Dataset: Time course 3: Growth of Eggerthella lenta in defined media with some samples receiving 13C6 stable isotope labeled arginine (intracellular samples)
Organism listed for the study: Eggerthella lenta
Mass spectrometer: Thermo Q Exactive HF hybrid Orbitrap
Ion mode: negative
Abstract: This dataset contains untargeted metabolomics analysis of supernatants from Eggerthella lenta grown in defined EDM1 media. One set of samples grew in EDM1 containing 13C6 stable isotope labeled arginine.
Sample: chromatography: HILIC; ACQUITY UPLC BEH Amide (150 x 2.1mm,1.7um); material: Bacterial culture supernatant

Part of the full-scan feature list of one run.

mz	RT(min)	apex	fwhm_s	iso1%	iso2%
299.9191	8.13	4.3e4	23	-	-
102.9488	8.13	3.7e4	27	-	-
192.9002	8.13	3.5e4	21	-	-
162.8392	8.13	3.4e4	6	-	-
160.8421	8.13	3.3e4	10	-	-
121.9440	8.13	3.1e4	18	-	-
219.8456	8.13	2.9e4	16	-	-
259.8164	8.13	2.6e4	6	-	-
229.8745	8.13	2.5e4	18	-	-
194.9244	8.13	2.5e4	20	-	-
187.8611	8.13	2.3e4	7	-	-
174.9561	8.13	2.3e4	10	-	-
217.8658	8.13	2.2e4	17	-	-
170.8333	8.13	2.1e4	6	-	-
260.9165	8.13	1.8e4	9	-	-
172.8680	8.13	1.6e4	18	-	-
196.8948	8.13	1.6e4	9	-	-
130.0595	8.13	1.5e4	31	-	-
316.9095	8.14	2.0e4	10	-	-
137.0244	8.14	2.0e4	23	-	-
112.9644	8.14	1.6e4	6	-	-
294.0291	8.16	1.6e5	3	-	-
288.9899	8.16	1.3e5	2	-	-
248.9220	8.16	9.9e4	3	-	-
176.0097	8.17	2.0e5	10	-	-
259.9792	8.17	1.6e5	7	19	-
304.9846	8.17	1.5e5	7	-	-
114.9341	8.17	1.2e5	29	-	-
325.9976	8.17	1.2e5	6	-	-
203.9368	8.17	1.0e5	8	-	-
118.9269	8.17	8.8e4	28	-	-
236.0599	8.17	8.6e4	3	-	-
231.8695	8.17	8.1e4	7	-	-
359.0431	8.17	6.8e4	8	-	-
262.9735	8.17	6.7e4	9	-	-
178.0067	8.17	6.2e4	10	-	-
238.0100	8.17	5.9e4	9	-	-
304.0529	8.17	4.8e4	6	-	-
327.9947	8.17	4.3e4	5	-	-
230.9407	8.17	3.5e4	11	-	-
285.9375	8.17	3.5e4	5	-	-
290.9375	8.17	2.6e4	6	-	-
378.0377	8.19	2.0e5	5	26	-
327.0788	8.19	1.7e5	7	-	-
222.0443	8.19	1.5e5	6	-	-
291.0292	8.19	1.2e5	6	-	-
256.9849	8.19	7.7e4	7	-	-
478.0748	8.19	7.0e4	6	-	-
178.0178	8.19	6.5e4	5	-	-
332.0320	8.19	6.0e4	5	-	-
300.0270	8.19	5.7e4	4	-	-
412.0876	8.19	5.2e4	3	-	-
156.9760	8.19	5.2e4	5	-	-
395.0664	8.19	4.6e4	7	-	-
329.0031	8.19	4.6e4	7	-	-
174.0772	8.19	4.2e4	4	-	-
228.0701	8.19	4.0e4	8	-	-
172.0980	8.19	3.2e4	50	-	-
286.0266	8.19	3.1e4	5	-	-
212.9736	8.19	2.5e4	6	-	-
275.0654	8.20	2.3e5	6	-	-
245.0951	8.20	9.4e4	5	-	-
173.0931	8.20	9.4e4	4	-	-
231.9995	8.20	8.1e4	11	-	-
288.0256	8.20	7.6e4	5	-	-
343.0526	8.20	6.1e4	3	-	-
218.9763	8.20	4.7e4	6	-	-
93.0080	8.20	4.6e4	65	-	-
161.0456	8.20	4.6e4	7	-	-
87.0088	8.20	4.2e4	17	-	-
161.0392	8.20	3.9e4	5	-	-
191.0198	8.20	3.5e4	6	-	-
198.9792	8.20	3.4e4	8	-	-
165.0751	8.20	3.2e4	33	-	-
215.9815	8.20	3.0e4	6	-	-
130.0509	8.21	2.1e5	14	-	-
118.4128	8.21	1.8e5	3	-	-
117.6907	8.21	1.7e5	4	-	-
148.0438	8.21	1.3e5	88	-	-
202.0125	8.21	1.2e5	7	-	-
254.0260	8.21	1.2e5	11	-	-
187.0419	8.21	5.8e4	11	-	-
291.9363	8.21	4.9e4	6	-	-
216.0279	8.21	4.9e4	6	-	-
260.9772	8.21	4.5e4	6	-	-
341.0300	8.21	4.0e4	7	-	-
335.0390	8.21	3.6e4	6	-	-
140.9862	8.21	3.6e4	28	-	-
288.9368	8.21	3.5e4	7	-	-
196.0285	8.21	3.3e4	5	-	-
165.0193	8.21	2.6e4	7	-	-
103.0038	8.21	2.3e4	6	-	-
64.7453	8.21	1.9e4	6	-	-
198.0773	8.22	1.3e5	7	-	-
129.0195	8.22	1.2e5	9	-	-
138.9706	8.22	1.1e5	3	-	-
68.9958	8.22	1.1e5	15	-	-
327.0054	8.22	9.6e4	9	-	-
119.0350	8.22	9.1e4	10	-	-
405.0219	8.22	8.7e4	7	-	-
309.0586	8.22	5.9e4	3	-	-
80.9748	8.22	5.6e4	5	-	-
106.0227	8.22	5.6e4	6	-	-
148.0333	8.22	5.2e4	6	-	-
322.0130	8.22	5.1e4	10	-	-
133.0507	8.22	4.7e4	6	-	-
116.9306	8.22	4.0e4	16	-	-
100.9352	8.22	3.7e4	10	-	-
431.0613	8.22	3.5e4	4	-	-
78.9591	8.22	3.0e4	7	-	-
156.0125	8.22	2.2e4	61	-	-
84.0091	8.22	2.1e4	3	-	-
219.0026	8.23	3.0e4	5	-	-
88.0041	8.23	2.9e4	45	-	-
201.9733	8.24	5.7e4	9	-	-
189.9403	8.24	5.3e4	12	-	-
180.0666	8.24	5.2e4	7	-	-
293.1763	8.24	5.1e4	7	-	-
216.8538	8.24	4.6e4	15	-	-
249.9424	8.24	4.6e4	12	-	-
182.0571	8.24	3.8e4	3	-	-
272.9949	8.24	3.7e4	3	-	-
207.9313	8.24	3.0e4	15	-	-
188.8878	8.24	2.3e4	6	-	-
358.0084	8.24	2.2e4	6	-	-
188.9417	8.25	1.8e5	12	20	-
129.9363	8.25	1.4e5	10	-	-
186.9340	8.25	1.2e5	10	-	-
185.9475	8.25	1.0e5	10	-	-
145.0619	8.25	8.1e4	3	-	-
157.9313	8.25	7.3e4	11	-	-
257.9690	8.25	6.7e4	12	-	-
174.9263	8.25	6.4e4	21	-	-
142.9440	8.25	6.1e4	12	-	-
207.9470	8.25	5.3e4	12	-	-
143.9521	8.25	5.2e4	11	-	-
390.8705	8.25	5.1e4	8	-	-
100.9152	8.25	4.0e4	11	-	-
246.0598	8.25	3.2e4	6	-	-
88.0405	8.25	2.7e4	31	-	-
131.0350	8.25	2.3e4	13	-	-
236.9503	8.25	1.9e4	5	-	-
238.0682	8.26	9.2e4	9	-	-
243.9238	8.26	3.7e4	13	-	-
190.8886	8.26	2.6e4	15	-	-
122.0247	8.26	1.4e4	11	-	-
296.9617	8.27	2.6e4	3	-	-
326.9669	8.27	2.4e4	6	-	-
199.9420	8.27	2.1e4	5	-	-
223.9002	8.27	2.0e4	5	-	-
158.0460	8.27	1.5e4	4	-	-
248.9220	8.28	1.7e5	13	-	-
90.9881	8.28	5.6e4	9	-	-
171.9470	8.28	3.6e4	19	-	-
165.0558	8.28	3.4e4	15	-	-
274.9980	8.28	3.4e4	7	-	-
231.0922	8.28	2.9e4	8	-	-
245.9475	8.28	2.7e4	7	-	-
270.9430	8.28	2.0e4	7	-	-
196.8951	8.28	1.8e4	3	-	-
96.0089	8.28	1.8e4	3	-	-
112.9634	8.28	1.7e4	8	-	-
212.0181	8.28	1.7e4	8	-	-
270.0000	8.28	1.6e4	5	-	-
187.0977	8.28	1.6e4	11	-	-
130.9365	8.28	1.6e4	4	-	-
128.0087	8.28	1.6e4	7	-	-
103.0401	8.28	1.6e4	12	-	-
257.9951	8.29	4.4e4	8	-	-
144.8914	8.29	2.5e4	7	-	-
112.0404	8.31	2.8e4	8	-	-
285.9635	8.31	2.3e4	9	-	-
146.9277	8.31	2.1e4	13	-	-
188.9333	8.31	2.0e4	28	-	-
216.0989	8.31	1.9e4	3	-	-
312.9564	8.31	1.5e4	11	-	-
260.9585	8.32	7.8e4	4	-	-
231.9210	8.32	7.4e4	8	-	-
189.9971	8.32	5.1e4	10	-	-
156.9473	8.32	4.9e4	4	-	-
195.9059	8.32	3.9e4	16	-	-
197.9632	8.32	3.7e4	16	-	-
334.0242	8.32	3.5e4	3	-	-
263.9815	8.32	3.3e4	10	-	-
292.0004	8.32	2.6e4	3	-	-
173.9499	8.32	1.6e4	4	-	-
274.8910	8.32	1.5e4	14	-	-
190.0181	8.32	1.5e4	5	-	-
98.9544	8.32	1.5e4	8	-	-
258.0709	8.33	1.1e5	4	-	-
241.0808	8.33	9.3e4	4	-	-
299.9193	8.33	7.4e4	19	-	-
314.1338	8.33	6.8e4	3	-	-
215.1151	8.33	5.8e4	4	-	-
273.0187	8.33	5.5e4	2	-	-
219.9553	8.33	5.3e4	4	-	-
221.9029	8.33	4.2e4	14	-	-
231.0520	8.33	2.0e4	3	-	-
145.0508	8.33	1.6e4	27	-	-
391.8717	8.33	1.4e4	19	-	-
131.0826	8.34	4.3e4	4	-	-
249.9225	8.34	1.9e4	12	-	-
212.1314	8.34	1.7e4	14	-	-
142.9818	8.34	1.5e4	16	-	-
113.0072	8.34	1.5e4	8	-	-
245.1144	8.36	1.2e5	4	-	-
267.0967	8.36	1.5e4	4	-	-
130.0510	8.37	1.5e5	4	-	-
273.8912	8.37	5.9e4	14	-	-
387.1151	8.37	2.0e4	4	-	-
159.9392	8.37	2.0e4	13	-	-
146.9982	8.37	1.6e4	16	-	-
234.8724	8.37	1.4e4	13	-	-
184.9160	8.38	2.2e4	15	-	-
404.1049	8.38	2.0e4	5	-	-
119.9470	8.39	7.3e4	16	-	-
353.9509	8.39	1.4e4	8	-	-
165.8945	8.40	4.0e4	13	-	-
119.9075	8.40	3.7e4	18	-	-
240.8711	8.40	1.9e4	14	-	-
194.9244	8.40	1.5e4	19	-	-
143.9156	8.40	1.4e4	18	-	-
163.8975	8.41	1.1e5	14	-	-
346.9993	8.41	1.0e5	4	-	-
215.8769	8.41	8.0e4	12	-	-
255.8223	8.41	5.0e4	8	-	-
231.9993	8.41	4.5e4	4	-	-
153.8686	8.41	4.3e4	9	-	-
214.8799	8.41	4.0e4	10	-	-
424.9427	8.41	3.9e4	3	-	-
414.9867	8.41	3.8e4	4	-	-
135.8948	8.41	3.5e4	19	-	-
316.9095	8.41	3.2e4	14	-	-
161.9137	8.41	2.9e4	16	-	-
102.9488	8.41	2.8e4	21	-	-
118.0755	8.41	2.4e4	4	-	-
267.8481	8.41	2.2e4	9	-	-
144.8925	8.41	1.8e4	13	-	-
294.8311	8.41	1.8e4	11	-	-
362.9734	8.41	1.7e4	3	-	-
215.8688	8.41	1.7e4	9	-	-
229.8744	8.41	1.7e4	10	-	-
204.9322	8.41	1.4e4	14	-	-
164.8975	8.41	1.4e4	14	-	-
275.8800	8.41	1.4e4	9	-	-
213.8799	8.43	2.0e5	10	-	-
177.9032	8.43	9.4e4	14	-	-
136.8917	8.43	9.4e4	19	-	-
160.9356	8.43	6.1e4	19	-	-
223.9086	8.43	6.1e4	17	-	-
257.8195	8.43	4.8e4	7	-	-
201.9062	8.43	4.5e4	16	-	-
162.8392	8.43	4.1e4	12	-	-
187.8611	8.43	3.5e4	8	-	-
155.8657	8.43	2.6e4	10	-	-
199.8512	8.43	2.5e4	15	-	-
219.8456	8.43	2.5e4	7	-	-
170.8333	8.43	2.5e4	7	-	-
180.9731	8.43	2.3e4	14	-	-
100.9530	8.43	2.1e4	4	-	-
259.8164	8.43	2.1e4	7	-	-
207.9187	8.43	2.0e4	10	-	-
148.9702	8.43	1.6e4	17	-	-
118.0289	8.43	1.5e4	12	-	-
211.8856	8.43	1.4e4	10	-	-
258.9161	8.44	3.7e4	9	-	-
134.8653	8.44	3.6e4	19	-	-
160.8421	8.44	3.6e4	12	-	-
265.8512	8.44	2.9e4	8	-	-
317.8306	8.44	2.1e4	8	-	-
189.8582	8.44	2.1e4	8	-	-
225.8976	8.44	1.9e4	11	-	-
132.9002	8.44	1.8e4	5	-	-
170.8709	8.44	1.4e4	8	-	-
132.8679	8.45	4.9e4	16	-	-
102.9569	8.45	3.3e4	14	-	-
121.9440	8.45	2.1e4	15	-	-
325.8626	8.45	1.6e4	9	-	-
248.9606	8.46	2.2e4	12	-	-
104.9539	8.46	1.5e4	9	-	-
229.9011	8.48	2.1e4	10	-	-
164.0388	8.49	1.8e5	4	-	-
113.9263	8.49	1.2e5	17	-	-
129.9758	8.49	9.9e4	12	-	-
232.0262	8.49	4.1e4	4	-	-
315.8336	8.49	3.7e4	7	-	-
180.8997	8.49	3.6e4	11	-	-
164.9570	8.49	3.2e4	16	-	-
192.9002	8.49	3.1e4	11	-	-
136.8631	8.49	2.6e4	10	-	-
326.9037	8.49	2.5e4	10	-	-
239.9034	8.49	2.2e4	13	-	-
285.9088	8.49	2.1e4	13	-	-
178.9032	8.49	2.0e4	14	-	-
335.8914	8.49	1.9e4	9	-	-
115.8984	8.50	3.9e4	15	-	-
279.1061	8.51	3.2e4	4	-	-
286.1021	8.51	2.4e4	4	-	-
284.0979	8.51	2.3e4	4	-	-
188.0678	8.51	1.8e4	4	-	-
147.9270	8.51	1.7e4	14	-	-
216.1103	8.53	2.2e5	4	10	-
173.1045	8.53	1.1e5	4	-	-
391.0562	8.53	4.5e4	3	-	-
182.9867	8.53	3.8e4	4	-	-
231.9210	8.53	3.7e4	6	-	-
229.0233	8.53	2.6e4	3	-	-
384.1617	8.53	2.4e4	3	-	-
181.0386	8.53	2.1e4	4	-	-
230.0396	8.54	2.0e5	4	6	-
313.1133	8.54	1.9e5	4	-	-
331.9957	8.54	1.4e5	4	16	-
244.9870	8.54	8.4e4	4	-	-
227.9846	8.54	8.4e4	4	-	-
203.0207	8.54	6.9e4	4	-	-
291.1313	8.54	5.9e4	3	-	-
200.9974	8.54	5.5e4	4	-	-
285.9900	8.54	4.7e4	3	-	-
290.9924	8.54	4.6e4	3	-	-
284.9799	8.54	4.3e4	4	-	-
281.0369	8.54	4.3e4	5	-	-
381.1008	8.54	4.2e4	4	-	-
146.0590	8.54	4.0e4	4	-	-
208.0576	8.54	3.5e4	4	-	-
243.0388	8.54	3.1e4	4	-	-
265.0209	8.54	2.9e4	4	-	-
263.9612	8.54	2.0e4	4	-	-
205.0177	8.54	1.6e4	4	-	-
298.0272	8.54	1.5e4	4	-	-
115.9446	8.55	4.0e4	8	-	-
171.9106	8.55	2.2e4	18	-	-
220.0077	8.55	1.9e4	6	-	-
316.0005	8.55	1.4e4	3	-	-
350.0293	8.56	4.0e4	3	-	-
272.0868	8.57	1.7e5	3	-	-
86.0249	8.57	1.2e5	3	-	-
169.9754	8.57	4.9e4	4	-	-
339.0329	8.57	3.9e4	5	-	-
340.0741	8.57	3.2e4	5	-	-
191.9974	8.57	2.9e4	8	-	-
80.9475	8.57	2.8e4	3	-	-
408.0591	8.58	6.0e4	3	-	-
188.1042	8.58	4.6e4	5	-	-
191.0199	8.58	4.2e4	5	-	-
323.0018	8.58	4.1e4	4	-	-
330.9850	8.58	3.0e4	7	-	-
160.9709	8.58	3.0e4	5	-	-
438.0285	8.58	2.8e4	5	-	-
250.1047	8.58	2.5e4	3	-	-
331.0612	8.58	2.4e4	4	-	-
198.9579	8.58	2.4e4	5	-	-
264.9977	8.58	2.3e4	3	-	-
98.9491	8.58	2.0e4	11	-	-
171.0665	8.58	1.7e4	9	-	-
105.0324	8.60	1.8e5	4	-	-
350.0062	8.60	1.7e5	5	17	-
211.9896	8.60	1.5e5	5	-	-
149.0455	8.60	1.4e5	7	-	-
141.9602	8.60	1.3e5	5	-	-
341.9998	8.60	1.1e5	4	-	-
368.0403	8.60	9.3e4	5	-	-
214.0711	8.60	6.3e4	58	-	-
129.0194	8.60	5.9e4	13	-	-
136.0332	8.60	4.9e4	11	-	-
202.0123	8.60	4.9e4	5	-	-
133.0667	8.60	4.4e4	10	-	-
370.0406	8.60	4.1e4	5	-	-
190.0359	8.60	3.9e4	3	-	-
97.0407	8.60	3.5e4	3	-	-
114.9492	8.60	2.9e4	7	-	-
140.0121	8.60	2.6e4	5	-	-
207.0511	8.60	2.5e4	12	-	-
409.0431	8.60	2.5e4	3	-	-
85.9994	8.60	2.4e4	5	-	-
246.9617	8.60	2.4e4	6	-	-
156.0303	8.60	2.3e4	10	-	-
233.1547	8.60	2.2e4	7	-	-
290.0372	8.60	2.2e4	5	-	-
411.9829	8.60	2.1e4	4	-	-
128.0089	8.60	1.5e4	12	-	-
177.0406	8.60	1.4e4	7	-	-
117.9287	8.61	2.1e5	27	14	-
299.0475	8.61	1.9e5	6	8	-
159.9708	8.61	1.9e5	5	-	-
367.0326	8.61	1.7e5	5	-	-
247.0340	8.61	1.4e5	5	-	-
233.9361	8.61	1.2e5	16	-	-
262.9979	8.61	1.1e5	6	-	-
290.9691	8.61	1.1e5	7	15	-
146.0459	8.61	1.1e5	5	-	-
179.0562	8.61	1.1e5	7	-	-
245.9634	8.61	1.0e5	6	20	-
132.0666	8.61	9.6e4	7	-	-
222.0443	8.61	9.0e4	5	-	-
216.0675	8.61	8.1e4	4	-	-
223.9943	8.61	8.1e4	8	-	-
297.9663	8.61	7.0e4	6	-	-
187.9968	8.61	6.5e4	5	-	-
304.0006	8.61	5.5e4	5	-	-
103.7371	8.61	4.2e4	4	-	-
